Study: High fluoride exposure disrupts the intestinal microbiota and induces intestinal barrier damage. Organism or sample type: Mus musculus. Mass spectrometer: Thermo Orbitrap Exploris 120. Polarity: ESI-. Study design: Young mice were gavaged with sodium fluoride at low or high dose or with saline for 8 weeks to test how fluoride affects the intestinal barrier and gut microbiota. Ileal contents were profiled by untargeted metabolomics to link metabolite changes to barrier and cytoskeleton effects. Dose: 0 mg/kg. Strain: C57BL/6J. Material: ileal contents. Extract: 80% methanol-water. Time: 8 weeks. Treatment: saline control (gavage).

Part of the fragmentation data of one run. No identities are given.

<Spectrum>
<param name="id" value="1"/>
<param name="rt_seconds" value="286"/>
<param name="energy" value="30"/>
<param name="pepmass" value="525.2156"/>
<x>152.9955 437.2664 116.9283 438.2697 78.9589 96.9600 153.9990 171.0061</x>
<int>100 30 26 19 12 7 5 4</int>
</Spectrum>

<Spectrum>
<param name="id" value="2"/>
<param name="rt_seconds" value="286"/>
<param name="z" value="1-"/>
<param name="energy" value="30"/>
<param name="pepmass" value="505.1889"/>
<x>471.1829 116.9283 489.1914 100.9333 279.2319 87.0086 80.9651 445.2045 463.2143 305.1245 152.9955 117.9285 472.1867 461.1873 420.1321 471.2705 463.3331 304.1141 489.3230 101.9341 120.0126 425.2733 462.3309 471.3102 73.0297 488.1796 409.9187 355.0412</x>
<int>100 85 80 56 28 21 19 15 12 8 8 8 6 5 5 4 4 3 3 3 3 3 3 3 3 3 2 2</int>
</Spectrum>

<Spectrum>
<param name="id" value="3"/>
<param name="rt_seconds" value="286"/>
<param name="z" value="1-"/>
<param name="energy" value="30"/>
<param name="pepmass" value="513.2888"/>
<x>513.2858 78.9857 96.9600 478.3196 80.9649 242.9009 254.9115</x>
<int>100 16 13 8 7 5 5</int>
</Spectrum>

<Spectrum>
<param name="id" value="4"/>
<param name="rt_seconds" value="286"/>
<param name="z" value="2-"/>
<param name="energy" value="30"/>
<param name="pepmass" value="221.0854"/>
<x>221.0847 96.9599 345.2096 71.0501 69.0345 346.2126 121.0292 177.0919 149.0970 134.0373 147.0085 77.0398</x>
<int>100 31 20 8 4 4 2 2 2 2 2 1</int>
</Spectrum>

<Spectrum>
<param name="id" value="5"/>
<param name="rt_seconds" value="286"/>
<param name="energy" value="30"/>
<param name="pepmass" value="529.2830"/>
<x>529.2822 96.9599</x>
<int>100 1</int>
</Spectrum>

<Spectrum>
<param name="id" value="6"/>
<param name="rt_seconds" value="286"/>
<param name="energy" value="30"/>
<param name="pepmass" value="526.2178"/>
<x>152.9955 116.9283 438.2695 96.9599 153.9989 117.9284 78.9589 439.2726 154.9998 437.2673 171.0060 61.9882</x>
<int>100 48 34 27 17 17 16 15 8 7 4 2</int>
</Spectrum>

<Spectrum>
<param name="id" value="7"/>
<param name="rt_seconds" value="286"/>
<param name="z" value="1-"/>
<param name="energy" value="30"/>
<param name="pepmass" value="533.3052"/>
<x>533.2997 305.2481</x>
<int>100 2</int>
</Spectrum>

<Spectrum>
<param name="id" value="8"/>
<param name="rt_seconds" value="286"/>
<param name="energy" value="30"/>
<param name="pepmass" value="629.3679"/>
<x>221.0822 177.0918 591.3425 71.0501 222.0848 149.0970 69.0345 121.0292</x>
<int>100 10 5 5 5 5 4 3</int>
</Spectrum>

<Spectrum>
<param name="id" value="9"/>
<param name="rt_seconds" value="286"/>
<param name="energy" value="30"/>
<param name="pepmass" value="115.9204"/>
<x>115.9205 99.9256 73.0293</x>
<int>100 7 1</int>
</Spectrum>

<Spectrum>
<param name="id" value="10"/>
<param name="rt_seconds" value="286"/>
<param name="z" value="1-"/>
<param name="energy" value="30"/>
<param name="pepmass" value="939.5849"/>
<x>531.2981 532.3020 533.2995 530.2890 529.2838 498.2874</x>
<int>100 13 7 5 4 2</int>
</Spectrum>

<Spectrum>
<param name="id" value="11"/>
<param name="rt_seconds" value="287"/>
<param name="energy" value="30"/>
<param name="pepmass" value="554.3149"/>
<x>164.0714 509.2028 463.1941 508.1942 102.9333 462.1889 461.1819 406.2954 147.0449</x>
<int>100 34 13 11 9 9 8 7 7</int>
</Spectrum>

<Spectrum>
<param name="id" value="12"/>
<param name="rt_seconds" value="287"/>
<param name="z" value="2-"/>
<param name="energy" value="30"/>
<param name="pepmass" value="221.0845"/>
<x>96.9599 346.2124 222.5850 347.2103 98.9560 345.2091 71.0501 221.0846 72.0535 69.0344 178.0944 98.9642 122.0329 97.9588 150.1006</x>
<int>100 52 22 17 17 17 9 7 4 4 4 3 3 2 2</int>
</Spectrum>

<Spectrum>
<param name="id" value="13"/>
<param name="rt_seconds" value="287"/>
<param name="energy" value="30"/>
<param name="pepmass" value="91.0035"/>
<x>44.9981</x>
<int>100</int>
</Spectrum>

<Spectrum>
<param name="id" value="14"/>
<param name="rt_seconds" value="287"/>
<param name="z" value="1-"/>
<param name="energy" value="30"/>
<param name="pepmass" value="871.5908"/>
<x>463.3050 464.3086 465.3099 137.0241 407.2791 417.2996 419.3156</x>
<int>100 17 13 9 5 5 4</int>
</Spectrum>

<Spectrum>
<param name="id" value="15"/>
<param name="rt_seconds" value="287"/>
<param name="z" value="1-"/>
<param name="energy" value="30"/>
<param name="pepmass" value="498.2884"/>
<x>498.2876 55.3664</x>
<int>100 4</int>
</Spectrum>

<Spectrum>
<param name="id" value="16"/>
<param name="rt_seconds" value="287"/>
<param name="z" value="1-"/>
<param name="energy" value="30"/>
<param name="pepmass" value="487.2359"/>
<x>487.2354 297.2421 269.0267 425.3072 361.2361 96.9604 298.2461 443.3116 469.1658 80.9653 329.2697 124.0073 112.9370 413.3014</x>
<int>100 3 2 2 1 1 1 1 1 1 1 1 1 1</int>
</Spectrum>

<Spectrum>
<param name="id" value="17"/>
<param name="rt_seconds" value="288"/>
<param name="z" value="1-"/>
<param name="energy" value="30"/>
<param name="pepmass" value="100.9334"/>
<x>100.9334 73.0296</x>
<int>100 1</int>
</Spectrum>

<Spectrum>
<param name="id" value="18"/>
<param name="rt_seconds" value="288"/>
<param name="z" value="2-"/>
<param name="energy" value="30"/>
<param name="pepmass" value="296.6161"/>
<x>296.6160 96.9599 496.2731 497.2796</x>
<int>100 4 3 1</int>
</Spectrum>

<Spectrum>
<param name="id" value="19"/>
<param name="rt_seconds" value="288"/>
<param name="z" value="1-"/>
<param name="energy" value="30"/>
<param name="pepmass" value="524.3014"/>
<x>152.9955 437.2663 78.9589 96.9600 116.9282 171.0061</x>
<int>100 48 12 5 5 4</int>
</Spectrum>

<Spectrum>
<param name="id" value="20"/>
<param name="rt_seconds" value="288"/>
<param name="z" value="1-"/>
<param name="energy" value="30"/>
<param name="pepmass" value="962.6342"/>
<x>554.3471 555.3510 556.3525 164.0713</x>
<int>100 28 11 2</int>
</Spectrum>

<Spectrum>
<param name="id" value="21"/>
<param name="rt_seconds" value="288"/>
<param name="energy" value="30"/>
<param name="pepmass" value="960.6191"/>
<x>554.3470 555.3510 164.0713</x>
<int>100 7 2</int>
</Spectrum>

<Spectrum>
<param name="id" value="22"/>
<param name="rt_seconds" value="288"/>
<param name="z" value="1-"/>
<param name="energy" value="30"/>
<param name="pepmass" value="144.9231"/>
<x>100.9334 101.9336</x>
<int>100 3</int>
</Spectrum>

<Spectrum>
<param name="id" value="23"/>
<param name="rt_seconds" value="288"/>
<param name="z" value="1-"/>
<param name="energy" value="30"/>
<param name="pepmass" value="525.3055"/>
<x>152.9955 96.9599 438.2697 116.9283 153.9989 78.9589 437.2666 171.0060 117.9284</x>
<int>100 94 41 30 13 12 11 4 2</int>
</Spectrum>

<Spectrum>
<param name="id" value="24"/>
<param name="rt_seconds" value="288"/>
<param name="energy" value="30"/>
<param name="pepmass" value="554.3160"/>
<x>164.0713 147.0450 406.2940 370.2752 509.2000 418.2954</x>
<int>100 8 7 5 5 4</int>
</Spectrum>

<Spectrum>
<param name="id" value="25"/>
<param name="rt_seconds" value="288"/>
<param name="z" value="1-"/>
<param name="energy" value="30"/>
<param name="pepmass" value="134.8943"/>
<x>134.8943 134.8672 134.9216</x>
<int>100 4 1</int>
</Spectrum>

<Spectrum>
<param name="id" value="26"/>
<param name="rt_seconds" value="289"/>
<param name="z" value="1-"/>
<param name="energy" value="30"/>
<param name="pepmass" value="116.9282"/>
<x>116.9283 99.9256 73.0293</x>
<int>100 1 1</int>
</Spectrum>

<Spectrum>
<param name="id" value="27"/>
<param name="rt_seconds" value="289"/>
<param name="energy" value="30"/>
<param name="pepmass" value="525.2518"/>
<x>152.9955 96.9599 438.2697 437.2664 525.2474 116.9283 78.9589 153.9990 171.0062</x>
<int>100 64 30 20 20 17 13 9 4</int>
</Spectrum>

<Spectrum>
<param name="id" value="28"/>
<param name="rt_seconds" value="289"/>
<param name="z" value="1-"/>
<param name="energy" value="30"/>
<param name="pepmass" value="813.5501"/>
<x>405.2630 407.2779 406.2667</x>
<int>100 22 11</int>
</Spectrum>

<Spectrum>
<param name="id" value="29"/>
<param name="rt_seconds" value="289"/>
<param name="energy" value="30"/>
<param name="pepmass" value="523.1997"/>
<x>152.9956 116.9283 437.2664 96.9600 78.9590 487.3051 171.0066 114.9342 148.0440 477.3170 488.1860</x>
<int>100 73 45 22 12 7 4 4 3 3 2</int>
</Spectrum>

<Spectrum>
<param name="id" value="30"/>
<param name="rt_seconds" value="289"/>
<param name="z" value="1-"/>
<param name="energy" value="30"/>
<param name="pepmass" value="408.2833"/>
<x>408.2816 407.2789 408.4248 408.1392 408.3926</x>
<int>100 4 1 1 1</int>
</Spectrum>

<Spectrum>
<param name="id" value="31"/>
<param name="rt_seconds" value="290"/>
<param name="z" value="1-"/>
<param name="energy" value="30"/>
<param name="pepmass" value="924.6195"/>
<x>518.3472 519.3511 516.3056 515.3013</x>
<int>100 7 3 3</int>
</Spectrum>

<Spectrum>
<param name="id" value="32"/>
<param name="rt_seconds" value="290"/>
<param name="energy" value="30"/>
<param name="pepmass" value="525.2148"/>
<x>152.9954 96.9599 437.2663 438.2697 78.9589 116.9283 153.9989 171.0060</x>
<int>100 33 30 20 13 8 6 4</int>
</Spectrum>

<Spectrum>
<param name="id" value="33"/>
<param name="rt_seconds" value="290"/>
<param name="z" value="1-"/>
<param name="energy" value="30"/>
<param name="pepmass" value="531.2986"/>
<x>531.2973 59.0342 59.0301</x>
<int>100 4 1</int>
</Spectrum>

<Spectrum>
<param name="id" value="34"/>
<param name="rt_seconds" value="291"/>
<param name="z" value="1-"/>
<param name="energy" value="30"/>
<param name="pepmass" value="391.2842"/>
<x>391.2832 391.1781 391.4182</x>
<int>100 1 1</int>
</Spectrum>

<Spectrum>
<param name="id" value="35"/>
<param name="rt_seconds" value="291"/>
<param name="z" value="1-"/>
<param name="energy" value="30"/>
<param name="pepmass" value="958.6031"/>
<x>552.3312 553.3349</x>
<int>100 7</int>
</Spectrum>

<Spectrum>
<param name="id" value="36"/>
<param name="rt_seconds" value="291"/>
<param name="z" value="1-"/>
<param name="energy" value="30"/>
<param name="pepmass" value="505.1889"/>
<x>505.1891 487.1784 116.9284 100.9335 469.1690 488.1797 443.1899 461.1971 210.9578 461.3261 443.3159 87.0088 96.9600 451.1588</x>
<int>100 27 9 8 3 2 1 1 1 1 1 1 1 1</int>
</Spectrum>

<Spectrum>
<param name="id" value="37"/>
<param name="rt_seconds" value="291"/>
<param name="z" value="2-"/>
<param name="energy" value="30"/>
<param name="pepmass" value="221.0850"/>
<x>221.0847 96.9599 345.2094 346.2125</x>
<int>100 34 22 4</int>
</Spectrum>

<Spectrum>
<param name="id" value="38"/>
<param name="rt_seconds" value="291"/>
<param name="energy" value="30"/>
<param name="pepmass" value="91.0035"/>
<x>44.9981</x>
<int>100</int>
</Spectrum>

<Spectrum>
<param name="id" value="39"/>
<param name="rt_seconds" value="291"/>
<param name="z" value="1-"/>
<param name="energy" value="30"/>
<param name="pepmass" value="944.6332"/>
<x>552.3312 538.3193 553.3352 539.3226 164.0715</x>
<int>100 52 7 4 2</int>
</Spectrum>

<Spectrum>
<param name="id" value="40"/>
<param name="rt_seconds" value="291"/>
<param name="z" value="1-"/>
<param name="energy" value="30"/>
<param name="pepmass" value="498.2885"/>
<x>498.2878 221.0849</x>
<int>100 4</int>
</Spectrum>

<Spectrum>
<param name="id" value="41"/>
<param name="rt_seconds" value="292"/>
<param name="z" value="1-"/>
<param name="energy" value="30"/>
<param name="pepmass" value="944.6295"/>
<x>552.3313 538.3192 553.3356 539.3231 164.0714</x>
<int>100 44 7 3 2</int>
</Spectrum>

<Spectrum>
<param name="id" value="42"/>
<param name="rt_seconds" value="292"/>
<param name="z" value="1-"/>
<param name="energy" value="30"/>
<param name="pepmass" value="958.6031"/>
<x>552.3314 553.3350 554.3387 164.0715</x>
<int>100 38 16 2</int>
</Spectrum>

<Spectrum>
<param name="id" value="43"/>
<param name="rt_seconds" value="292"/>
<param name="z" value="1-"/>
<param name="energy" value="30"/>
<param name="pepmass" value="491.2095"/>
<x>491.2086 116.9282 474.2011 448.3048 100.9333 117.9284 289.1209 448.2219 414.3016 101.9338 297.1210 430.2088 222.0835 434.2624 152.9952 433.2625 456.1943 430.2893 473.1963 87.0080 296.1136 96.9602 221.0841 475.1981 73.0296 83.0671 413.1381 63.9587</x>
<int>100 85 79 58 42 26 21 18 17 16 15 10 8 7 7 7 6 6 4 4 4 4 4 4 4 3 3 3</int>
</Spectrum>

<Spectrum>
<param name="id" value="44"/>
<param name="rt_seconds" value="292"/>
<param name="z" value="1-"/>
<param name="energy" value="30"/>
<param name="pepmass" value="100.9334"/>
<x>100.9333 99.9256 101.0243</x>
<int>100 1 1</int>
</Spectrum>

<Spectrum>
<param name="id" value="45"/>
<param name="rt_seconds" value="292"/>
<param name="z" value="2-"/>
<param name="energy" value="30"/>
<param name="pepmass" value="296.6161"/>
<x>296.6161 96.9599 496.2734 191.1071 93.0345 497.2764</x>
<int>100 4 3 2 1 1</int>
</Spectrum>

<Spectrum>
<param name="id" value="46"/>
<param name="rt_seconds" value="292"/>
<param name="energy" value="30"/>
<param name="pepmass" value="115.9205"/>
<x>115.9205 99.9256</x>
<int>100 7</int>
</Spectrum>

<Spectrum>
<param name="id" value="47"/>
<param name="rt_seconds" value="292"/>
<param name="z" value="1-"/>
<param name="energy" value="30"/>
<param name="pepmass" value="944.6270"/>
<x>552.3314 538.3195 553.3353 539.3226</x>
<int>100 44 6 3</int>
</Spectrum>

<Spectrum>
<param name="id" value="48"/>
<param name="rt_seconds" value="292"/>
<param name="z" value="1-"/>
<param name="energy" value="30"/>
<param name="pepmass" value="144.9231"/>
<x>100.9333 101.9335</x>
<int>100 2</int>
</Spectrum>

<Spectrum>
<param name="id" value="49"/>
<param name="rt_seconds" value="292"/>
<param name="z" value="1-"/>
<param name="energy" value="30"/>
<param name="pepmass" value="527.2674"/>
<x>527.2661 96.9600 152.9957 98.9558 154.9995 439.2727</x>
<int>100 4 2 1 1 1</int>
</Spectrum>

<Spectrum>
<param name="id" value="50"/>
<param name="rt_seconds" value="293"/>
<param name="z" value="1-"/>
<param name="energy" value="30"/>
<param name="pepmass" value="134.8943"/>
<x>134.8943 134.8670 134.9211</x>
<int>100 5 1</int>
</Spectrum>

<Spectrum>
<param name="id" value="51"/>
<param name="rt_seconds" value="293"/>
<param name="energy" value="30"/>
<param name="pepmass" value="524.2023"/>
<x>152.9955 437.2663 78.9589 116.9283 171.0061 117.9284</x>
<int>100 53 12 10 4 4</int>
</Spectrum>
